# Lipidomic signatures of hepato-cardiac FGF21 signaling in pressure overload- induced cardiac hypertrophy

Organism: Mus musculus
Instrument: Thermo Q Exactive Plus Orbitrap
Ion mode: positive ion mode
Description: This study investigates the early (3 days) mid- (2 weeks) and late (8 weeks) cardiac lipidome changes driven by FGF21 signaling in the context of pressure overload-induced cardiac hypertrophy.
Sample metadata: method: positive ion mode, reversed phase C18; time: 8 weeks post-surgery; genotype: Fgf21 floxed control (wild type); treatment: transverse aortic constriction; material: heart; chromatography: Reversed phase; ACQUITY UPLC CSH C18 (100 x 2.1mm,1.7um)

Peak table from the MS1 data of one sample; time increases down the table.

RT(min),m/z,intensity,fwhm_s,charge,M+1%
0.19,267.229,3.6e5,23,-,-
0.26,272.197,3.2e5,17,-,-
0.32,284.197,2.9e5,21,-,-
0.38,308.197,3.6e5,17,-,-
0.38,242.150,3.5e5,11,-,-
0.41,320.281,3.4e5,27,-,-
0.44,310.212,3.2e5,15,-,-
0.44,263.195,3.1e5,23,-,-
0.57,216.171,6.9e5,53,-,-
0.57,202.180,6.6e5,11,-,-
0.63,285.334,4.5e5,43,-,-
0.66,170.066,8.8e5,10,-,-
0.66,151.035,5.5e5,8,-,-
0.66,245.194,3.9e5,31,-,-
0.66,245.176,3.9e5,23,-,-
0.66,307.202,3.5e5,19,-,-
0.69,267.229,4.4e5,49,-,-
0.69,816.720,3.9e5,36,-,-
0.69,197.176,3.3e5,17,-,-
0.73,236.140,3.6e5,36,-,-
0.79,293.245,3.9e5,47,-,-
0.79,180.158,3.9e5,38,-,-
0.82,197.184,3.9e5,47,-,-
0.86,340.394,3.7e5,13,-,-
0.88,178.086,4.1e5,74,-,-
0.88,151.112,3.5e5,55,-,-
0.88,319.249,3.4e5,28,-,-
0.91,163.087,4.3e5,95,-,-
0.91,557.399,4.3e5,9,-,-
0.91,189.103,4.0e5,15,-,-
0.91,170.137,3.3e5,13,-,-
0.94,162.112,4.3e5,68,-,-
1.01,279.237,3.9e5,15,-,-
1.01,193.097,3.7e5,11,-,-
1.14,233.129,3.8e5,28,-,-
1.14,224.187,3.3e5,22,-,-
1.17,285.334,3.9e5,7,-,-
1.17,256.191,3.8e5,28,-,-
1.29,180.158,3.7e5,27,-,-
1.36,236.184,3.6e5,27,-,-
1.39,275.175,3.8e5,21,-,-
1.39,304.202,3.6e5,58,-,-
1.39,252.179,3.3e5,15,-,-
1.42,279.182,4.0e5,38,-,-
1.42,245.194,3.9e5,83,-,-
1.48,193.153,3.1e5,13,-,-
1.51,249.215,4.5e5,93,-,-
1.51,189.103,3.1e5,28,-,-
1.55,186.128,3.3e5,25,-,-
1.58,211.156,3.6e5,40,-,-
1.64,317.234,3.7e5,47,-,-
1.64,308.197,3.3e5,10,-,-
1.68,162.112,5.3e5,87,-,-
1.68,264.182,3.1e5,15,-,-
1.71,193.097,3.6e5,50,-,-
1.74,320.281,3.5e5,17,-,-
1.74,160.097,3.4e5,28,-,-
1.76,231.161,3.3e5,32,-,-
1.76,158.137,3.3e5,17,-,-
1.86,180.158,3.9e5,57,-,-
1.90,293.245,4.4e5,28,-,-
1.90,152.071,4.0e5,70,-,-
1.90,198.197,3.7e5,28,-,-
1.90,259.165,3.7e5,9,-,-
1.90,252.179,3.6e5,45,-,-
1.93,222.168,7.7e5,21,-,-
1.93,209.201,4.0e5,17,-,-
1.93,216.171,3.8e5,67,-,-
1.93,151.112,3.7e5,21,-,-
1.93,238.199,3.3e5,24,-,-
1.96,238.180,3.8e5,15,-,-
1.96,284.197,2.9e5,19,-,-
1.99,189.103,3.1e5,19,-,-
2.05,233.129,3.9e5,43,-,-
2.05,236.140,3.6e5,43,-,-
2.11,307.213,3.6e5,36,-,-
2.21,186.168,3.6e5,15,-,-
2.21,170.137,3.4e5,49,-,-
2.21,340.394,3.4e5,22,-,-
2.24,158.137,3.9e5,17,-,-
2.24,178.087,3.5e5,17,-,-
2.28,295.260,3.4e5,25,-,-
2.28,257.150,3.3e5,25,-,-
2.33,210.124,3.5e5,17,-,-
2.33,188.165,3.1e5,17,-,-
2.37,265.166,4.2e5,116,-,-
2.40,157.097,4.2e5,34,-,-
2.40,256.191,4.0e5,64,-,-
2.40,209.201,3.6e5,23,-,-
2.40,256.166,3.3e5,23,-,-
2.43,543.383,3.6e5,15,-,-
2.50,233.129,3.8e5,15,-,-
2.50,158.137,3.5e5,17,-,-
2.62,197.184,3.6e5,72,-,-
2.68,298.212,3.5e5,29,-,-
2.68,236.195,3.3e5,13,-,-
2.75,285.181,5.9e5,209,-,-
2.75,223.155,5.0e5,53,-,-
2.75,310.224,4.9e5,13,-,-
2.75,242.150,4.5e5,29,-,-
